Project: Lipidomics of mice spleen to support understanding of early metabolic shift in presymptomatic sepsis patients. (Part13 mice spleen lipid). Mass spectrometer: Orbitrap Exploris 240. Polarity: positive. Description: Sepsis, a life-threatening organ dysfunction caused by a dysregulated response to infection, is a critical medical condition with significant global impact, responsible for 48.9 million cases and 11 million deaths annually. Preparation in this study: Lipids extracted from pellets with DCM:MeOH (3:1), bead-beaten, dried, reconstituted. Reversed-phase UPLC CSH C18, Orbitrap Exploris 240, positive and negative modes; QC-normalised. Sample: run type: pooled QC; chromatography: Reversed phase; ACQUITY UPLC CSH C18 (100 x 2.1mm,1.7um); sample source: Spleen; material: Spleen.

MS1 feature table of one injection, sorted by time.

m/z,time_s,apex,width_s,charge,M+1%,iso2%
870.553,612,6.1e5,11,1,50,-
740.519,612,3.6e5,12,-,-,-
834.599,614,3.5e5,15,1,53,-
1089.248,616,5.1e5,11,-,-,-
862.632,617,8.2e5,17,1,61,-
1100.266,618,3.7e6,9,1,106,102
608.525,618,4.3e5,11,1,43,-
1072.234,619,2.1e6,11,1,100,86
728.230,619,1.8e6,9,1,62,50
1086.249,619,8.7e5,10,1,102,100
1090.246,619,3.6e5,11,1,64,36
1105.171,623,2.1e6,10,-,-,-
817.300,623,4.0e5,4,-,-,-
816.300,623,3.4e5,4,-,-,-
779.249,623,2.6e6,9,-,-,-
760.237,623,9.4e5,12,-,-,-
802.285,625,2.5e6,6,1,79,63
1104.170,625,2.2e6,9,-,-,-
1106.170,625,2.2e6,10,1,71,42
955.283,625,8.1e5,5,-,-,-
956.280,625,7.9e5,5,1,62,-
849.236,625,6.2e5,3,-,-,-
1132.201,625,6.0e5,7,1,91,77
891.215,625,4.8e5,5,-,-,-
482.405,625,3.4e5,23,-,-,-
855.150,625,3.9e6,8,1,77,81
1161.233,625,1.8e6,8,1,97,60
780.248,625,1.1e6,6,-,-,-
840.172,625,1.0e6,9,-,-,-
848.235,625,7.1e5,5,-,-,-
801.162,625,4.7e5,4,-,-,-
876.267,626,3.7e6,8,-,-,-
877.268,626,3.6e6,8,1,67,36
926.251,626,1.7e6,5,-,-,-
982.312,626,1.5e6,9,1,80,70
890.283,626,1.4e6,7,1,78,87
1160.232,626,1.4e6,10,-,-,-
761.239,626,7.0e5,13,1,76,-
840.217,627,3.2e6,9,-,-,-
821.192,627,2.4e6,8,-,-,-
860.235,627,1.5e6,8,-,-,-
928.249,627,1.2e6,10,-,-,-
841.173,628,9.4e5,7,-,-,-
719.578,629,2.5e6,12,-,-,-
1023.216,629,2.0e6,11,-,-,-
967.251,629,1.9e6,7,-,-,-
744.260,629,1.5e6,10,-,-,-
839.173,629,1.0e6,7,-,-,-
861.237,629,1.2e6,6,-,-,-
249.826,629,1.1e6,12,-,-,-
281.051,629,1.1e6,11,-,-,-
361.025,629,1.1e6,8,-,-,-
841.216,629,8.7e5,8,-,-,-
745.622,630,1.5e6,9,1,46,-
1024.304,630,1.0e6,12,-,-,-
248.059,630,8.3e5,6,-,-,-
774.602,630,7.1e5,8,-,-,-
266.999,630,5.4e5,7,-,-,-
299.062,630,3.8e6,12,-,-,-
1000.111,630,2.0e6,12,1,57,-
1001.397,630,2.0e6,6,-,-,-
308.026,630,1.6e6,11,-,-,-
371.101,630,1.4e6,11,-,-,-
300.062,630,1.4e6,8,-,-,-
745.262,630,1.1e6,8,-,-,-
445.120,630,1.0e6,10,-,-,-
223.064,630,9.3e5,12,-,-,-
822.192,630,9.0e5,8,-,-,-
301.058,630,6.9e5,7,-,-,-
268.978,631,3.1e6,10,-,-,-
1039.315,631,2.4e6,14,-,-,-
285.010,631,2.1e6,11,-,-,-
1012.304,631,1.9e6,12,1,76,76
249.576,631,1.5e6,11,-,-,-
225.043,631,1.3e6,11,-,-,-
806.503,631,1.0e6,12,-,-,-
341.018,631,7.6e5,11,-,-,-
503.108,631,6.3e5,6,-,-,-
344.976,631,5.4e5,11,-,-,-
203.086,632,3.5e6,9,-,-,-
1025.300,632,2.5e6,10,-,-,-
429.089,632,1.6e6,10,-,-,-
1024.215,632,1.0e6,12,-,-,-
852.509,632,1.0e6,7,-,-,-
249.818,632,9.4e5,12,-,-,-
720.584,632,8.8e5,12,-,-,-
964.253,632,4.1e6,10,-,-,-
1000.397,632,3.2e6,10,-,-,-
1007.284,632,1.7e6,11,-,-,-
360.029,632,1.3e6,11,-,-,-
841.644,632,1.2e6,11,-,-,-
983.265,632,1.2e6,12,-,-,-
250.076,632,1.1e6,9,-,-,-
249.568,632,9.4e5,10,-,-,-
250.325,632,9.2e5,10,-,-,-
430.089,632,8.0e5,5,-,-,-
779.594,632,7.4e5,7,-,-,-
790.536,633,4.0e6,11,1,42,-
771.563,633,2.9e6,10,-,-,-
415.037,633,1.1e6,10,-,-,-
